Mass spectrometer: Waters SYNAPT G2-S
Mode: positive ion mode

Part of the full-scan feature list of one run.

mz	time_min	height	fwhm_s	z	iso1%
310.199	0.31	1.3e4	17	-	-
338.230	0.31	1.2e4	6	-	-
251.126	0.31	9.7e3	6	-	-
279.157	0.31	9.3e3	17	-	-
218.139	0.34	2.2e6	13	1	9
204.123	0.34	1.6e6	13	1	9
162.113	0.34	1.2e6	13	1	7
159.065	0.34	1.6e5	15	1	7
145.050	0.34	9.0e4	15	-	-
575.426	0.34	7.2e4	11	1	33
103.039	0.34	4.9e4	15	-	-
547.394	0.34	4.6e4	11	1	35
131.930	0.34	4.6e4	15	-	-
519.363	0.34	2.4e4	7	-	-
980.561	0.34	2.0e4	9	1	57
133.928	0.34	1.8e4	13	-	-
952.530	0.34	1.7e4	9	1	54
924.499	0.34	1.6e4	11	-	-
102.092	0.34	1.5e4	13	-	-
238.154	0.34	1.3e4	13	-	-
533.379	0.34	1.3e4	11	-	-
378.113	0.34	1.3e4	13	-	-
402.284	0.34	1.2e4	13	-	-
665.322	0.34	1.1e4	11	-	-
561.410	0.34	1.1e4	13	-	-
406.145	0.34	9.8e3	11	-	-
90.904	0.34	8.7e3	13	-	-
366.262	0.34	8.6e3	26	-	-
332.329	0.34	8.2e3	15	-	-
316.248	0.38	3.4e7	11	1	16
288.217	0.38	2.5e7	11	1	15
260.186	0.38	1.3e7	11	1	13
85.029	0.38	1.1e6	13	1	4
201.112	0.38	4.4e5	13	1	10
229.143	0.38	4.0e5	11	1	12
257.175	0.38	3.0e5	9	1	14
285.206	0.38	2.3e5	11	1	17
659.519	0.38	1.5e5	11	1	37
687.550	0.38	1.3e5	11	1	43
144.102	0.38	1.3e5	13	1	9
631.488	0.38	1.2e5	11	1	37
603.457	0.38	9.2e4	11	1	33
60.081	0.38	6.2e4	13	-	-
386.290	0.38	4.7e4	11	-	-
344.932	0.38	4.1e4	11	-	-
127.112	0.38	3.3e4	11	-	-
316.800	0.38	3.3e4	13	-	-
346.223	0.38	3.0e4	11	-	-
374.255	0.38	3.0e4	13	-	-
155.143	0.38	2.7e4	9	-	-
344.842	0.38	2.6e4	9	-	-
1064.655	0.38	2.2e4	9	1	69
1036.624	0.38	2.2e4	9	1	58
1008.593	0.38	2.1e4	9	1	59
316.616	0.38	2.1e4	11	-	-
183.175	0.38	2.1e4	11	-	-
288.831	0.38	2.0e4	11	-	-
274.202	0.38	2.0e4	11	-	-
1092.687	0.38	2.0e4	7	1	66
99.081	0.38	1.9e4	13	-	-
302.196	0.38	1.8e4	9	-	-
307.189	0.38	1.8e4	11	-	-
373.184	0.38	1.5e4	15	-	-
330.228	0.38	1.5e4	11	-	-
316.472	0.38	1.5e4	13	-	-
721.383	0.38	1.4e4	9	-	-
749.415	0.38	1.4e4	9	-	-
1120.718	0.38	1.4e4	9	1	66
400.268	0.38	1.4e4	11	-	-
344.327	0.38	1.3e4	13	-	-
344.207	0.38	1.3e4	13	-	-
288.452	0.38	1.3e4	15	-	-
693.352	0.38	1.2e4	13	-	-
260.405	0.38	1.1e4	9	-	-
777.446	0.38	1.1e4	9	-	-
274.165	0.38	1.0e4	13	-	-
1148.750	0.38	9.7e3	9	-	-
288.618	0.38	9.1e3	13	-	-
751.414	0.38	6.2e3	11	-	-
372.311	0.43	3.8e7	11	1	20
344.279	0.43	3.2e7	9	1	19
313.237	0.43	3.8e5	9	1	28
260.253	0.43	2.3e5	11	-	-
414.357	0.43	1.4e5	11	1	27
341.268	0.43	1.1e5	9	1	24
715.582	0.43	1.0e5	9	1	46
358.295	0.43	8.7e4	9	1	28
743.613	0.43	7.3e4	9	1	46
330.264	0.43	5.2e4	11	-	-
260.209	0.43	4.5e4	9	-	-
344.865	0.43	3.8e4	13	-	-
316.848	0.43	3.4e4	9	-	-
442.388	0.43	3.3e4	11	-	-
302.233	0.43	3.2e4	9	-	-
332.206	0.43	2.7e4	11	-	-
400.372	0.43	2.5e4	11	-	-
370.296	0.43	2.4e4	9	-	-
358.260	0.43	2.3e4	11	-	-
288.262	0.43	2.1e4	11	-	-
373.237	0.43	1.9e4	11	-	-
428.373	0.43	1.8e4	11	-	-
772.648	0.43	1.7e4	7	-	-
345.098	0.43	1.6e4	9	-	-
318.190	0.43	1.3e4	11	-	-
211.206	0.43	1.3e4	9	-	-
480.308	0.43	1.2e4	15	-	-
376.258	0.43	1.1e4	13	-	-
805.477	0.43	8.3e3	9	-	-
462.206	0.43	6.4e3	11	-	-
400.342	0.47	9.5e6	11	1	24
386.326	0.47	1.6e5	11	1	25
372.339	0.47	5.8e4	15	-	-
344.917	0.47	3.5e4	15	-	-
344.973	0.47	3.0e4	13	-	-
372.235	0.47	2.6e4	17	-	-
288.767	0.47	2.2e4	13	-	-
372.811	0.47	2.0e4	8	-	-
344.946	0.47	1.6e4	13	-	-
335.219	0.47	1.3e4	15	-	-
589.441	0.47	1.2e4	13	-	-
272.222	0.47	8.0e3	6	-	-
533.415	0.47	5.9e3	11	-	-
344.357	0.50	1.5e5	15	-	-
316.321	0.50	1.0e5	13	-	-
316.274	0.50	2.2e4	6	-	-
394.293	0.50	1.3e4	17	-	-
422.323	0.50	5.2e3	9	-	-
372.391	0.53	9.9e4	9	-	-
453.785	0.53	2.6e3	9	-	-
102.013	0.57	1.2e3	53	-	-
427.395	0.62	8.0e2	17	-	-
226.105	0.65	1.4e3	32	-	-
625.440	0.65	1.1e3	15	-	-
685.980	0.65	6.1e2	25	-	-
663.986	0.65	5.5e2	31	-	-
282.167	0.69	2.7e3	38	1	18
515.655	0.69	1.2e3	23	-	-
597.407	0.69	1.1e3	19	-	-
372.910	0.69	7.7e2	9	-	-
607.355	0.69	7.4e2	49	-	-
223.094	0.72	2.6e3	59	-	-
443.515	0.72	5.4e2	57	-	-
220.935	0.72	4.9e2	32	-	-
413.015	0.76	1.1e3	57	-	-
240.121	0.76	1.0e3	34	-	-
537.486	0.76	6.7e2	37	-	-
433.529	0.76	4.9e2	34	-	-
187.126	0.76	4.6e2	11	-	-
150.103	0.81	1.3e3	13	-	-
406.074	0.81	9.6e2	25	-	-
126.103	0.81	8.7e2	13	-	-
316.887	0.81	5.3e2	19	-	-
299.294	0.81	4.7e2	21	-	-
570.421	0.84	8.0e2	36	-	-
115.980	0.84	5.9e2	29	-	-
611.349	0.84	5.9e2	61	-	-
427.909	0.84	4.7e2	19	-	-
233.075	0.88	1.2e3	25	-	-
423.003	0.88	8.4e2	19	-	-
423.502	0.88	7.3e2	30	-	-
181.048	0.91	7.0e2	57	-	-
312.049	0.91	5.6e2	38	-	-
261.108	0.94	8.9e2	21	-	-
191.143	0.94	6.8e2	36	-	-
392.008	0.94	5.1e2	17	-	-
284.294	0.94	5.1e2	49	-	-
336.129	0.94	4.3e2	23	-	-
275.109	0.94	3.8e2	17	-	-
593.337	1.00	1.0e3	23	-	-
109.076	1.00	9.2e2	13	-	-
213.889	1.00	8.1e2	21	-	-
115.965	1.00	7.1e2	60	-	-
213.147	1.00	6.1e2	28	-	-
430.388	1.00	6.0e2	57	-	-
140.082	1.00	4.6e2	21	-	-
233.079	1.03	1.1e3	38	-	-
412.518	1.03	8.0e2	31	-	-
249.185	1.07	5.6e2	13	-	-
552.504	1.07	5.2e2	27	-	-
592.129	1.07	4.9e2	32	-	-
145.106	1.07	4.7e2	13	-	-
140.998	1.10	7.7e2	59	-	-
252.128	1.10	5.8e2	55	-	-
768.122	1.10	4.8e2	13	-	-
126.972	1.10	3.9e2	23	-	-
93.974	1.13	5.0e2	37	-	-
163.098	1.13	5.0e2	13	-	-
311.256	1.13	4.9e2	15	-	-
190.933	1.13	3.9e2	21	-	-
431.028	1.19	7.7e2	42	-	-
195.123	1.19	5.5e2	43	-	-
819.359	1.19	4.1e2	13	-	-
403.014	1.22	7.9e2	55	-	-
323.225	1.22	3.8e2	19	-	-
502.144	1.25	1.1e3	51	-	-
140.069	1.25	6.7e2	47	-	-
509.454	1.25	6.1e2	19	-	-
263.197	1.25	3.9e2	23	-	-
662.981	1.29	1.7e3	62	-	-
634.027	1.29	6.9e2	43	-	-
226.106	1.29	6.1e2	21	-	-
528.658	1.29	5.9e2	47	-	-
297.217	1.29	5.7e2	36	-	-
144.081	1.29	5.6e2	38	-	-
283.171	1.29	5.0e2	17	-	-
133.087	1.29	4.8e2	32	-	-
530.174	1.29	4.7e2	25	-	-
549.972	1.29	4.5e2	15	-	-
256.262	1.29	4.5e2	23	-	-
414.496	1.29	4.0e2	19	-	-
295.194	1.32	7.4e2	25	-	-
257.135	1.32	6.7e2	27	-	-
224.097	1.32	5.7e2	23	-	-
565.518	1.32	4.3e2	38	-	-
183.096	1.38	7.1e2	34	-	-
109.102	1.38	6.3e2	68	-	-
125.082	1.38	6.1e2	32	-	-
213.889	1.38	6.0e2	28	-	-
241.884	1.38	6.0e2	26	-	-
125.071	1.38	5.8e2	17	-	-
459.487	1.38	5.7e2	28	-	-
174.128	1.38	5.3e2	43	-	-
423.019	1.38	4.6e2	21	-	-
719.523	1.41	5.3e2	23	-	-
272.877	1.41	4.1e2	13	-	-
817.662	1.41	3.6e2	13	-	-
261.129	1.44	9.7e2	62	-	-
283.174	1.44	7.3e2	27	-	-
425.044	1.44	5.6e2	43	-	-
453.171	1.44	4.0e2	36	-	-
107.087	1.51	3.8e2	21	-	-
479.271	1.51	3.7e2	21	-	-
114.965	1.56	7.1e2	66	-	-
331.989	1.56	6.2e2	23	-	-
570.424	1.56	4.5e2	23	-	-
240.885	1.56	3.7e2	19	-	-
209.190	1.60	5.7e2	13	-	-
201.887	1.60	5.5e2	43	-	-
430.041	1.60	5.1e2	25	-	-
191.105	1.60	5.0e2	13	-	-
181.986	1.60	3.8e2	17	-	-
428.231	1.60	3.1e2	17	-	-
522.598	1.63	4.2e2	21	-	-
429.994	1.67	9.4e2	38	-	-
841.290	1.67	6.4e2	34	-	-
166.085	1.67	5.2e2	13	-	-
597.083	1.67	5.0e2	40	-	-
121.102	1.67	4.9e2	19	-	-
262.860	1.75	6.8e2	17	-	-
181.122	1.75	4.8e2	15	-	-
125.083	1.79	6.0e2	11	-	-
